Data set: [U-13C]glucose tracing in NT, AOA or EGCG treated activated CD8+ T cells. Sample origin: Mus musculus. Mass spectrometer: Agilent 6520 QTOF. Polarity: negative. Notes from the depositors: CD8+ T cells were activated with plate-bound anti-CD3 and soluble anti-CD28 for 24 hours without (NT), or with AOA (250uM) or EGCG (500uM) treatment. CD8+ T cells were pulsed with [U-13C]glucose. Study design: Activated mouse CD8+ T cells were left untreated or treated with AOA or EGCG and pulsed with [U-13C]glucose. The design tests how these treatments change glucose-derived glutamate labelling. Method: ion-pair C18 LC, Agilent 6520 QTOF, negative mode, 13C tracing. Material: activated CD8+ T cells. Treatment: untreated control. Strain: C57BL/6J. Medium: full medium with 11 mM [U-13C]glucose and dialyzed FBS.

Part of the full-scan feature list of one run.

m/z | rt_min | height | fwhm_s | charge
385.000 | 2.89 | 1.3e3 | 5 | -
213.001 | 2.89 | 1.3e3 | 3 | -
419.014 | 2.90 | 1.4e3 | 2 | -
323.003 | 2.90 | 2.5e3 | 1 | -
421.010 | 2.90 | 1.4e3 | 10 | -
367.009 | 2.90 | 1.3e3 | 1 | -
292.996 | 2.90 | 1.3e3 | 2 | -
255.010 | 2.91 | 1.3e3 | 3 | -
377.003 | 2.91 | 1.6e3 | 5 | -
401.006 | 2.91 | 1.5e3 | 2 | -
103.029 | 2.92 | 1.6e3 | 19 | -
387.011 | 2.92 | 1.6e3 | 15 | -
249.977 | 2.92 | 1.4e3 | 21 | -
397.006 | 2.92 | 1.3e3 | 18 | -
278.993 | 2.92 | 1.8e3 | 7 | -
435.009 | 2.92 | 1.4e3 | 21 | -
303.004 | 2.93 | 1.4e3 | 9 | -
433.008 | 2.93 | 1.3e3 | 4 | -
433.013 | 2.93 | 1.7e3 | 8 | -
305.008 | 2.93 | 1.6e3 | 9 | -
419.008 | 2.93 | 1.6e3 | 2 | -
441.002 | 2.93 | 1.4e3 | 5 | -
257.000 | 2.94 | 1.6e3 | 6 | -
262.999 | 2.94 | 1.5e3 | 6 | -
228.997 | 2.94 | 1.4e3 | 8 | -
487.011 | 2.94 | 1.3e3 | 32 | -
393.003 | 2.94 | 1.9e3 | 18 | -
301.003 | 2.95 | 1.9e3 | 4 | -
385.005 | 2.95 | 1.4e3 | 26 | -
274.998 | 2.95 | 1.4e3 | 5 | -
481.014 | 2.95 | 1.5e3 | 2 | -
431.014 | 2.95 | 1.3e3 | 4 | -
218.992 | 2.96 | 2.1e3 | 8 | -
391.001 | 2.96 | 2.0e3 | 20 | -
287.003 | 2.96 | 1.9e3 | 5 | -
234.996 | 2.96 | 1.5e3 | 15 | -
445.008 | 2.96 | 1.3e3 | 9 | -
255.013 | 2.96 | 1.3e3 | 2 | -
353.037 | 2.96 | 2.3e3 | 1 | -
146.017 | 2.96 | 2.0e3 | 27 | -
387.013 | 2.96 | 1.5e3 | 3 | -
242.995 | 2.96 | 1.2e3 | 7 | -
325.006 | 2.97 | 1.7e3 | 2 | -
401.011 | 2.97 | 1.6e3 | 6 | 1
419.015 | 2.97 | 1.6e3 | 3 | -
347.006 | 2.97 | 1.5e3 | 2 | -
367.005 | 2.97 | 1.4e3 | 13 | -
349.006 | 2.97 | 1.4e3 | 9 | -
238.996 | 2.97 | 1.4e3 | 7 | -
301.005 | 2.97 | 1.9e3 | 5 | -
303.001 | 2.97 | 1.4e3 | 2 | -
192.996 | 2.97 | 1.3e3 | 6 | -
151.000 | 2.97 | 1.2e3 | 1 | -
279.060 | 2.97 | 3.7e3 | 20 | -
162.993 | 2.97 | 2.0e3 | 4 | -
280.999 | 2.97 | 1.9e3 | 5 | -
321.006 | 2.97 | 1.8e3 | 15 | -
409.005 | 2.97 | 1.5e3 | 14 | -
127.002 | 2.97 | 1.5e3 | 29 | -
268.995 | 2.98 | 2.4e3 | 5 | -
447.010 | 2.98 | 1.4e3 | 16 | -
365.010 | 2.98 | 1.4e3 | 14 | -
319.001 | 2.98 | 2.1e3 | 7 | -
413.009 | 2.98 | 1.5e3 | 9 | -
102.027 | 2.99 | 2.0e3 | 49 | -
363.006 | 2.99 | 1.7e3 | 12 | -
223.013 | 2.99 | 1.6e3 | 2 | -
347.001 | 2.99 | 1.3e3 | 2 | -
328.998 | 2.99 | 1.8e3 | 11 | -
230.998 | 2.99 | 1.5e3 | 14 | -
397.009 | 2.99 | 1.4e3 | 4 | -
293.000 | 2.99 | 1.3e3 | 5 | -
246.999 | 2.99 | 1.8e3 | 14 | -
353.021 | 2.99 | 1.7e3 | 2 | -
317.006 | 2.99 | 1.7e3 | 10 | -
407.005 | 2.99 | 1.5e3 | 22 | -
236.996 | 3.00 | 1.8e3 | 2 | -
289.005 | 3.00 | 1.7e3 | 21 | -
193.001 | 3.00 | 1.3e3 | 5 | -
465.015 | 3.00 | 1.2e3 | 2 | -
339.004 | 3.01 | 2.2e3 | 12 | -
250.999 | 3.01 | 1.7e3 | 3 | -
281.003 | 3.01 | 1.6e3 | 2 | -
367.007 | 3.01 | 1.6e3 | 3 | -
159.010 | 3.01 | 1.4e3 | 3 | -
315.004 | 3.01 | 1.4e3 | 3 | -
251.003 | 3.02 | 1.8e3 | 5 | -
335.003 | 3.02 | 1.7e3 | 12 | -
186.998 | 3.02 | 1.2e3 | 5 | -
363.002 | 3.02 | 1.5e3 | 2 | -
379.002 | 3.02 | 1.5e3 | 5 | -
397.002 | 3.02 | 1.3e3 | 2 | -
369.005 | 3.02 | 2.0e3 | 11 | -
469.012 | 3.02 | 1.7e3 | 31 | -
471.008 | 3.02 | 1.6e3 | 15 | -
285.001 | 3.02 | 1.6e3 | 21 | -
260.995 | 3.02 | 1.5e3 | 8 | -
431.007 | 3.02 | 1.3e3 | 14 | -
311.005 | 3.02 | 1.3e3 | 3 | -
501.016 | 3.02 | 1.3e3 | 10 | -
491.008 | 3.02 | 1.2e3 | 19 | -
309.000 | 3.03 | 3.4e3 | 42 | -
278.991 | 3.03 | 1.9e3 | 14 | -
457.007 | 3.03 | 1.5e3 | 2 | -
292.998 | 3.03 | 1.4e3 | 3 | -
287.002 | 3.03 | 2.0e3 | 9 | -
383.011 | 3.03 | 1.6e3 | 12 | -
403.009 | 3.03 | 1.6e3 | 17 | -
343.004 | 3.04 | 2.4e3 | 45 | -
162.996 | 3.04 | 1.8e3 | 2 | -
415.007 | 3.04 | 1.6e3 | 3 | -
253.003 | 3.04 | 1.4e3 | 5 | -
365.015 | 3.04 | 1.3e3 | 4 | -
168.994 | 3.04 | 1.4e3 | 5 | -
242.997 | 3.04 | 1.3e3 | 5 | -
421.007 | 3.04 | 1.7e3 | 7 | -
303.007 | 3.04 | 1.7e3 | 4 | -
367.003 | 3.04 | 1.6e3 | 3 | -
389.007 | 3.04 | 1.5e3 | 3 | -
238.994 | 3.04 | 1.4e3 | 2 | -
403.006 | 3.04 | 1.3e3 | 3 | -
445.007 | 3.05 | 1.5e3 | 5 | -
236.997 | 3.05 | 1.5e3 | 2 | -
487.011 | 3.05 | 1.4e3 | 5 | -
411.007 | 3.05 | 1.2e3 | 3 | -
423.005 | 3.05 | 2.0e3 | 16 | -
431.010 | 3.05 | 1.6e3 | 2 | -
413.004 | 3.05 | 1.4e3 | 2 | -
483.014 | 3.05 | 1.3e3 | 6 | -
242.993 | 3.05 | 1.2e3 | 4 | -
273.013 | 3.06 | 2.1e3 | 20 | -
331.001 | 3.06 | 1.7e3 | 8 | -
489.008 | 3.06 | 1.4e3 | 11 | -
369.009 | 3.06 | 1.8e3 | 2 | -
393.005 | 3.06 | 1.8e3 | 2 | -
389.003 | 3.06 | 1.8e3 | 12 | -
292.995 | 3.06 | 1.3e3 | 2 | -
433.016 | 3.07 | 1.3e3 | 2 | -
256.999 | 3.07 | 1.7e3 | 8 | -
299.005 | 3.07 | 1.6e3 | 18 | -
249.976 | 3.07 | 1.3e3 | 3 | -
417.008 | 3.08 | 1.6e3 | 13 | -
255.010 | 3.08 | 1.4e3 | 5 | -
347.003 | 3.08 | 1.3e3 | 1 | -
409.000 | 3.08 | 1.3e3 | 3 | -
471.012 | 3.08 | 1.2e3 | 3 | -
453.007 | 3.08 | 1.5e3 | 2 | -
168.997 | 3.08 | 1.2e3 | 2 | -
373.005 | 3.08 | 2.7e3 | 54 | -
393.001 | 3.08 | 2.0e3 | 10 | 1
218.996 | 3.08 | 1.7e3 | 5 | -
192.995 | 3.08 | 1.4e3 | 4 | -
397.006 | 3.09 | 1.4e3 | 7 | -
223.011 | 3.09 | 1.7e3 | 1 | -
213.002 | 3.09 | 1.7e3 | 13 | -
378.998 | 3.09 | 1.7e3 | 15 | -
363.010 | 3.09 | 1.5e3 | 2 | -
457.008 | 3.10 | 1.4e3 | 4 | -
429.008 | 3.10 | 1.3e3 | 10 | -
343.000 | 3.10 | 2.8e3 | 2 | -
387.012 | 3.10 | 2.1e3 | 12 | -
367.009 | 3.10 | 1.5e3 | 3 | -
161.044 | 3.10 | 1.2e3 | 7 | -
393.005 | 3.10 | 1.8e3 | 4 | -
295.003 | 3.10 | 1.6e3 | 5 | -
381.004 | 3.10 | 1.6e3 | 22 | -
409.006 | 3.10 | 1.4e3 | 9 | -
475.006 | 3.10 | 1.3e3 | 8 | -
359.002 | 3.11 | 1.9e3 | 4 | -
237.000 | 3.11 | 1.4e3 | 3 | -
146.017 | 3.11 | 1.3e3 | 12 | -
447.016 | 3.11 | 1.2e3 | 3 | -
162.994 | 3.11 | 2.0e3 | 7 | -
489.009 | 3.11 | 1.3e3 | 1 | -
159.008 | 3.12 | 1.8e3 | 5 | -
431.007 | 3.12 | 1.5e3 | 5 | -
315.007 | 3.12 | 1.5e3 | 5 | -
186.001 | 3.12 | 1.4e3 | 10 | -
267.004 | 3.12 | 1.5e3 | 9 | -
395.002 | 3.12 | 1.9e3 | 2 | -
425.006 | 3.12 | 1.6e3 | 26 | -
234.996 | 3.12 | 1.6e3 | 11 | -
127.002 | 3.12 | 1.4e3 | 3 | -
186.996 | 3.12 | 1.2e3 | 3 | -
361.000 | 3.13 | 2.5e3 | 55 | -
257.001 | 3.13 | 2.0e3 | 4 | -
246.998 | 3.13 | 1.8e3 | 10 | -
413.008 | 3.13 | 1.3e3 | 7 | -
463.014 | 3.13 | 1.3e3 | 4 | -
242.991 | 3.13 | 1.3e3 | 2 | -
505.009 | 3.13 | 1.3e3 | 8 | -
313.003 | 3.14 | 1.6e3 | 13 | -
407.007 | 3.14 | 1.3e3 | 2 | -
151.001 | 3.14 | 1.4e3 | 3 | -
295.000 | 3.15 | 1.9e3 | 1 | -
299.002 | 3.15 | 1.6e3 | 5 | -
345.127 | 3.15 | 3.2e3 | 11 | -
117.007 | 3.15 | 1.5e3 | 9 | -
515.019 | 3.15 | 1.2e3 | 3 | -
501.014 | 3.16 | 1.3e3 | 5 | -
